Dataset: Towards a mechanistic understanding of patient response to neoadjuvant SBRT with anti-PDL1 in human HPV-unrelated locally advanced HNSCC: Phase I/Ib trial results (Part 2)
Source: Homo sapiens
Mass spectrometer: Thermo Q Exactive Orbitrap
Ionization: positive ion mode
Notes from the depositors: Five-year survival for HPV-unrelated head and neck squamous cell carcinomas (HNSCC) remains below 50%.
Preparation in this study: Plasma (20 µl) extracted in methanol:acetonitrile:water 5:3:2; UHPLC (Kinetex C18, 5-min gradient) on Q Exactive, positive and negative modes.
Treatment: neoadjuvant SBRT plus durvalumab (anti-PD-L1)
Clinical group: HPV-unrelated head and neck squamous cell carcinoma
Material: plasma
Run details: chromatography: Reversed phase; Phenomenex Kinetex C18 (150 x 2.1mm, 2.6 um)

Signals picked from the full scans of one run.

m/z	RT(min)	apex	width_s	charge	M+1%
205.017	3.25	3.0e3	20	-	-
226.035	3.25	2.9e3	29	-	-
119.090	3.25	2.8e3	15	-	-
865.525	3.25	2.7e3	6	-	-
610.309	3.25	2.6e3	8	-	-
333.334	3.25	2.3e3	4	-	-
252.174	3.25	2.2e3	19	-	-
137.107	3.25	1.9e3	23	-	-
628.194	3.25	1.9e3	3	-	-
769.557	3.26	4.8e3	7	-	-
160.074	3.26	4.8e3	9	-	-
824.554	3.26	3.3e3	7	-	-
137.096	3.26	3.2e3	5	-	-
133.530	3.26	2.6e3	5	-	-
192.138	3.26	2.4e3	14	-	-
754.059	3.26	2.1e3	8	-	-
172.103	3.26	1.7e3	4	-	-
790.620	3.26	2.1e3	7	-	-
161.082	3.27	1.9e4	10	-	-
138.066	3.27	1.3e4	4	-	-
200.093	3.27	7.8e3	7	-	-
218.103	3.27	6.8e3	10	-	-
150.103	3.27	4.6e3	6	-	-
177.113	3.27	3.5e3	9	-	-
268.263	3.27	2.6e3	15	-	-
782.060	3.27	2.4e3	12	-	-
336.326	3.27	1.9e3	6	-	-
105.953	3.28	6.2e4	4	-	-
766.573	3.28	1.5e4	25	1	58
240.121	3.28	7.3e3	17	-	-
172.956	3.28	5.6e3	15	-	-
839.512	3.28	5.5e3	6	-	-
174.090	3.28	4.1e3	10	-	-
172.152	3.28	4.1e3	12	-	-
123.055	3.28	3.8e3	8	-	-
730.593	3.28	3.2e3	14	-	-
326.378	3.28	3.1e3	9	-	-
744.553	3.28	3.0e3	14	-	-
815.691	3.28	3.0e3	7	-	-
482.323	3.28	2.9e3	9	-	-
793.592	3.28	2.8e3	7	-	-
240.232	3.28	2.7e3	23	-	-
226.951	3.28	2.6e3	15	-	-
867.543	3.28	2.5e3	7	-	-
151.123	3.28	2.4e3	30	-	-
789.559	3.28	2.4e3	14	-	-
890.539	3.28	2.2e3	3	-	-
215.125	3.28	2.2e3	5	-	-
829.553	3.28	2.1e3	9	-	-
174.953	3.28	2.0e3	7	-	-
825.558	3.28	1.9e3	4	-	-
225.138	3.28	1.9e3	12	-	-
858.595	3.28	1.7e3	10	-	-
274.273	3.28	1.7e3	4	-	-
138.906	3.29	8.5e3	13	-	-
227.154	3.29	2.0e3	9	-	-
256.151	3.29	1.3e3	5	-	-
158.096	3.29	1.3e3	4	-	-
110.020	3.30	2.5e4	22	-	-
84.057	3.30	1.2e4	9	-	-
217.104	3.30	8.5e3	15	-	-
768.552	3.30	7.4e3	6	-	-
203.933	3.30	5.3e3	13	-	-
148.993	3.30	5.0e3	12	-	-
864.522	3.30	3.6e3	5	-	-
430.376	3.30	3.2e3	6	-	-
822.538	3.30	3.2e3	4	-	-
781.617	3.30	3.1e3	9	-	-
261.130	3.30	2.7e3	14	-	-
538.482	3.30	2.5e3	8	-	-
771.573	3.30	2.3e3	4	-	-
103.075	3.30	2.2e3	12	-	-
799.667	3.30	2.1e3	8	-	-
175.954	3.30	1.9e3	3	-	-
272.258	3.30	1.9e3	9	-	-
819.573	3.30	1.8e3	5	-	-
112.050	3.30	1.7e3	4	-	-
818.566	3.30	1.7e3	5	-	-
296.295	3.30	1.5e3	7	-	-
167.999	3.30	1.3e3	5	-	-
122.977	3.30	1.2e3	4	-	-
110.071	3.31	1.1e4	3	-	-
149.082	3.31	1.0e4	5	-	-
120.055	3.31	8.9e3	2	-	-
368.425	3.31	7.8e3	12	1	34
82.065	3.31	6.0e3	10	-	-
866.540	3.31	5.5e3	4	-	-
109.076	3.31	5.0e3	8	-	-
87.055	3.31	3.8e3	8	-	-
126.066	3.31	3.6e3	9	-	-
760.640	3.31	3.4e3	12	-	-
604.311	3.31	3.3e3	3	-	-
778.534	3.31	3.1e3	10	-	-
840.519	3.31	3.1e3	10	-	-
224.011	3.31	2.9e3	16	-	-
248.169	3.31	2.9e3	31	-	-
794.059	3.31	2.7e3	5	-	-
482.404	3.31	2.5e3	4	-	-
99.092	3.31	2.3e3	14	-	-
245.099	3.31	2.0e3	6	-	-
148.987	3.31	1.9e3	17	-	-
227.009	3.31	1.9e3	8	-	-
364.357	3.31	1.8e3	8	-	-
746.567	3.31	1.8e3	9	-	-
72.081	3.31	1.5e3	4	-	-
113.071	3.32	1.1e5	7	1	5
140.082	3.32	1.0e5	2	1	7
179.093	3.32	3.7e4	4	-	-
95.060	3.32	3.0e4	8	1	6
163.098	3.32	2.9e4	6	-	-
98.071	3.32	2.7e4	2	-	-
122.071	3.32	2.6e4	3	-	-
136.087	3.32	2.0e4	3	-	-
166.097	3.32	1.7e4	24	-	-
138.066	3.32	1.5e4	3	-	-
124.050	3.32	1.4e4	3	-	-
72.044	3.32	1.0e4	4	-	-
152.082	3.32	9.8e3	3	-	-
108.055	3.32	8.9e3	3	-	-
137.082	3.32	8.9e3	4	-	-
96.056	3.32	8.6e3	4	-	-
838.509	3.32	8.1e3	10	-	-
117.066	3.32	7.5e3	4	-	-
135.079	3.32	6.8e3	7	-	-
134.071	3.32	6.5e3	3	-	-
107.060	3.32	6.3e3	5	-	-
154.097	3.32	6.3e3	5	-	-
121.063	3.32	5.9e3	8	-	-
159.076	3.32	5.6e3	3	-	-
150.066	3.32	5.4e3	6	-	-
75.055	3.32	4.3e3	5	-	-
98.047	3.32	4.0e3	8	-	-
139.074	3.32	4.0e3	4	-	-
112.063	3.32	3.9e3	4	-	-
82.052	3.32	3.9e3	4	-	-
118.050	3.32	3.6e3	8	-	-
188.093	3.32	3.5e3	4	-	-
138.102	3.32	3.3e3	7	-	-
809.083	3.32	3.3e3	5	-	-
131.081	3.32	3.2e3	4	-	-
100.058	3.32	3.0e3	4	-	-
783.515	3.32	2.6e3	10	-	-
79.042	3.32	2.6e3	4	-	-
182.022	3.32	2.5e3	24	-	-
140.996	3.32	2.3e3	12	-	-
191.093	3.32	2.1e3	4	-	-
750.542	3.32	1.9e3	13	-	-
509.335	3.32	1.9e3	4	-	-
743.575	3.32	1.9e3	5	-	-
299.258	3.32	1.5e3	4	-	-
182.985	3.32	9.8e3	21	-	-
429.372	3.32	9.2e3	6	-	-
213.983	3.32	7.0e3	12	-	-
236.998	3.32	6.8e3	12	-	-
792.589	3.32	5.7e3	9	-	-
163.001	3.32	5.3e3	16	-	-
102.068	3.32	5.0e3	32	-	-
181.930	3.32	4.3e3	7	-	-
225.196	3.32	4.2e3	14	-	-
198.862	3.32	4.1e3	13	-	-
125.084	3.32	3.2e3	22	-	-
784.077	3.32	3.1e3	13	-	-
164.143	3.32	2.8e3	13	-	-
753.589	3.32	2.5e3	9	-	-
783.068	3.32	2.5e3	6	-	-
299.110	3.32	2.4e3	32	-	-
790.534	3.32	2.1e3	7	-	-
135.117	3.32	2.0e3	25	-	-
184.112	3.32	2.0e3	12	-	-
206.894	3.32	2.0e3	9	-	-
818.603	3.32	1.9e3	5	-	-
808.075	3.32	1.8e3	5	-	-
689.559	3.32	1.8e3	4	-	-
91.504	3.32	1.5e3	3	-	-
343.285	3.33	3.0e3	13	-	-
106.951	3.33	2.7e3	8	-	-
110.522	3.33	2.6e3	21	-	-
81.045	3.34	1.9e5	5	1	4
99.055	3.34	6.9e4	2	-	-
100.063	3.34	5.3e4	4	-	-
85.040	3.34	3.8e4	4	-	-
71.060	3.34	2.4e4	2	-	-
72.068	3.34	1.5e4	3	-	-
68.050	3.34	8.7e3	4	-	-
100.039	3.34	8.0e3	5	-	-
153.090	3.34	5.4e3	4	-	-
94.052	3.34	4.4e3	5	-	-
96.068	3.34	4.2e3	3	-	-
197.103	3.34	3.2e3	12	-	-
141.066	3.34	3.0e3	6	-	-
766.538	3.34	2.6e3	13	1	75
109.022	3.34	2.2e3	18	-	-
70.048	3.34	1.9e3	8	-	-
195.157	3.34	1.7e3	5	-	-
149.095	3.34	1.5e3	6	-	-
222.052	3.34	1.5e3	3	-	-
84.064	3.35	8.2e4	15	-	-
139.915	3.35	8.1e3	5	-	-
122.924	3.35	6.2e3	5	-	-
179.933	3.35	5.2e3	6	-	-
167.093	3.35	4.9e3	10	-	-
740.521	3.35	3.8e3	8	-	-
132.035	3.35	3.2e3	5	-	-
123.941	3.35	3.0e3	11	-	-
171.943	3.35	2.9e3	7	-	-
762.504	3.35	1.7e3	4	-	-
214.253	3.35	1.6e3	7	-	-
80.948	3.36	1.4e5	14	-	-
121.974	3.36	5.7e4	14	-	-
102.091	3.36	4.9e4	33	-	-
90.977	3.36	3.3e4	16	-	-
132.003	3.36	1.5e4	15	-	-
96.922	3.36	9.7e3	12	-	-
158.964	3.36	7.0e3	12	-	-
107.967	3.36	6.9e3	12	-	-
135.084	3.36	6.0e3	11	-	-
162.907	3.36	4.6e3	8	-	-
148.935	3.36	3.5e3	7	-	-
216.923	3.36	3.4e3	12	-	-
106.001	3.36	2.8e3	15	-	-
115.095	3.36	2.0e3	6	-	-
116.070	3.36	1.7e3	12	-	-
82.945	3.37	4.6e4	14	-	-
366.373	3.37	2.0e4	4	1	24
123.971	3.37	1.8e4	14	-	-
149.082	3.37	7.9e3	4	-	-
140.904	3.37	5.7e3	13	-	-
143.118	3.37	5.0e3	27	-	-
199.180	3.37	3.5e3	13	-	-
226.216	3.37	2.9e3	31	-	-
79.021	3.37	2.8e3	7	-	-
133.063	3.37	2.7e3	4	-	-
180.096	3.37	2.7e3	12	-	-
164.998	3.37	2.5e3	12	-	-
93.057	3.37	2.0e3	23	-	-
230.140	3.37	1.6e3	6	-	-
185.988	3.37	1.6e3	6	-	-
221.870	3.37	1.5e3	4	-	-
145.985	3.37	2.4e5	19	-	-
103.955	3.37	1.8e5	21	-	-
135.067	3.37	5.7e3	3	-	-
284.294	3.37	5.0e3	3	-	-
132.055	3.37	4.3e3	33	-	-
798.537	3.37	3.9e3	15	-	-
136.062	3.37	3.5e3	6	-	-
231.928	3.37	3.5e3	8	-	-
746.603	3.37	3.0e3	13	-	-
131.962	3.37	2.6e3	15	-	-
107.070	3.37	2.3e3	26	-	-
145.032	3.37	1.9e3	6	-	-
298.347	3.37	1.7e3	11	-	-
790.571	3.37	1.6e3	7	-	-
111.522	3.38	4.6e3	4	-	-
106.957	3.38	2.5e3	8	-	-
139.050	3.38	1.5e3	7	-	-
160.996	3.39	5.9e3	26	-	-
116.082	3.39	2.8e3	5	-	-
137.025	3.39	2.3e3	17	-	-
254.190	3.39	2.3e3	8	-	-
443.333	3.39	2.2e3	5	-	-
129.102	3.39	1.9e3	7	-	-
103.006	3.39	1.9e3	3	-	-
133.530	3.39	1.7e3	8	-	-
865.527	3.39	1.6e3	5	-	-
123.964	3.40	8.7e3	20	-	-
250.177	3.40	4.5e3	6	-	-
140.991	3.40	2.7e3	17	-	-
310.310	3.41	5.1e4	3	1	23
359.240	3.41	6.4e3	5	-	-
550.627	3.41	2.6e3	22	-	-
212.201	3.41	2.4e3	21	-	-
112.021	3.41	1.8e3	5	-	-
482.404	3.41	1.2e3	4	-	-
105.953	3.42	8.1e4	16	-	-
114.091	3.42	2.0e4	56	-	-
128.107	3.42	5.5e3	22	-	-
272.221	3.42	1.9e3	8	-	-
144.838	3.42	1.7e3	4	-	-
136.112	3.44	9.6e3	32	-	-
244.190	3.44	4.5e3	12	-	-
130.086	3.44	3.0e3	18	-	-
132.035	3.44	2.3e3	2	-	-
227.010	3.44	1.9e3	6	-	-
152.047	3.44	1.8e3	4	-	-
158.154	3.44	5.6e3	33	-	-
282.168	3.44	3.0e3	35	-	-
212.164	3.44	2.0e3	7	-	-
201.073	3.44	1.8e3	4	-	-
81.045	3.46	1.8e5	2	-	-
84.064	3.46	6.1e4	5	-	-
99.055	3.46	5.9e4	2	-	-
71.060	3.46	1.8e4	2	-	-
72.044	3.46	1.1e4	2	-	-
175.098	3.46	8.2e3	4	-	-
198.185	3.46	1.9e3	6	-	-
125.107	3.46	1.8e3	10	-	-
70.048	3.46	1.6e3	5	-	-
140.082	3.47	9.5e4	2	1	8
122.071	3.47	3.9e4	3	-	-
179.093	3.47	3.6e4	3	-	-
638.336	3.47	3.1e4	3	1	34
136.087	3.47	2.6e4	4	-	-
98.071	3.47	2.5e4	3	-	-
161.082	3.47	2.1e4	3	-	-
666.368	3.47	2.1e4	3	1	38
621.310	3.47	1.8e4	2	1	38
138.066	3.47	1.8e4	4	-	-
124.050	3.47	1.6e4	4	-	-
724.258	3.47	1.4e4	3	1	51
643.291	3.47	1.3e4	3	-	-
152.082	3.47	1.1e4	2	-	-
148.087	3.47	1.0e4	3	-	-
149.082	3.47	9.6e3	4	-	-
134.071	3.47	9.5e3	4	-	-
137.082	3.47	9.5e3	4	-	-
218.103	3.47	7.8e3	4	-	-
108.055	3.47	7.6e3	4	-	-
160.074	3.47	6.8e3	4	-	-
165.077	3.47	5.8e3	4	-	-
150.066	3.47	4.2e3	4	-	-
85.076	3.47	3.7e3	4	-	-
197.103	3.47	2.6e3	10	-	-
75.055	3.47	2.3e3	4	-	-
151.097	3.47	2.1e3	9	-	-
793.592	3.48	2.7e3	13	-	-
746.604	3.48	2.5e3	9	-	-
132.034	3.48	2.2e3	8	-	-
70.065	3.48	1.4e3	5	-	-
336.326	3.49	8.3e3	3	1	32
207.124	3.49	1.7e3	7	-	-
256.263	3.49	1.4e3	5	-	-
369.351	3.50	3.4e4	9	1	31
135.066	3.50	6.8e3	7	-	-
97.040	3.50	1.8e3	6	-	-
838.629	3.50	1.7e3	4	-	-
332.331	3.51	1.1e4	14	-	-
84.057	3.51	8.6e3	5	-	-
285.334	3.51	3.0e3	8	-	-
148.987	3.51	2.2e3	9	-	-
144.933	3.51	1.7e3	5	-	-
73.076	3.51	1.4e3	6	-	-
364.357	3.52	1.9e3	6	-	-
766.538	3.52	1.7e3	5	-	-
229.199	3.52	1.5e3	7	-	-
326.378	3.53	2.7e3	13	-	-
252.174	3.53	2.1e3	11	-	-
290.074	3.53	1.7e3	3	-	-
171.100	3.54	2.9e4	52	-	-
136.022	3.54	2.5e4	33	-	-
116.070	3.54	2.3e3	7	-	-
226.159	3.54	2.2e3	4	-	-
230.140	3.54	2.1e3	5	-	-
394.352	3.54	2.0e3	5	-	-
129.958	3.54	2.0e3	33	-	-
240.232	3.54	1.8e3	7	-	-
112.020	3.54	1.8e3	7	-	-
284.294	3.54	1.6e3	4	-	-
178.159	3.54	1.5e3	6	-	-
79.042	3.54	1.4e3	7	-	-
81.045	3.55	1.9e5	2	1	4
113.071	3.55	1.2e5	3	1	5
140.082	3.55	1.0e5	3	1	6
99.055	3.55	6.9e4	2	-	-
85.040	3.55	4.0e4	3	-	-
163.098	3.55	3.4e4	2	-	-
179.093	3.55	3.0e4	3	-	-
98.071	3.55	2.6e4	3	-	-
71.060	3.55	2.5e4	2	-	-
72.068	3.55	1.8e4	4	-	-
124.050	3.55	1.6e4	2	-	-
138.066	3.55	1.4e4	2	-	-
161.082	3.55	1.0e4	3	-	-
96.055	3.55	1.0e4	3	-	-
110.071	3.55	1.0e4	3	-	-
120.055	3.55	8.4e3	2	-	-
152.082	3.55	7.7e3	4	-	-
137.082	3.55	6.8e3	4	-	-
100.039	3.55	6.2e3	3	-	-
200.070	3.55	6.2e3	4	-	-
153.090	3.55	5.9e3	3	-	-
165.077	3.55	4.7e3	4	-	-
175.098	3.55	4.7e3	3	-	-
200.093	3.55	4.7e3	3	-	-
155.118	3.55	4.6e3	6	-	-
160.074	3.55	4.5e3	2	-	-
154.097	3.55	3.8e3	4	-	-
86.060	3.55	3.4e3	5	-	-
112.063	3.55	3.3e3	2	-	-
151.123	3.55	3.2e3	12	-	-
118.050	3.55	2.6e3	6	-	-
141.066	3.55	2.1e3	4	-	-
856.581	3.55	1.9e3	6	-	-
115.095	3.55	1.5e3	7	-	-
787.661	3.55	1.3e3	3	-	-
111.522	3.56	3.0e3	4	-	-
152.047	3.56	2.3e3	7	-	-
122.071	3.56	2.0e4	3	-	-
135.079	3.56	6.1e3	4	-	-
134.071	3.56	3.8e3	4	-	-
202.109	3.56	2.6e3	4	-	-
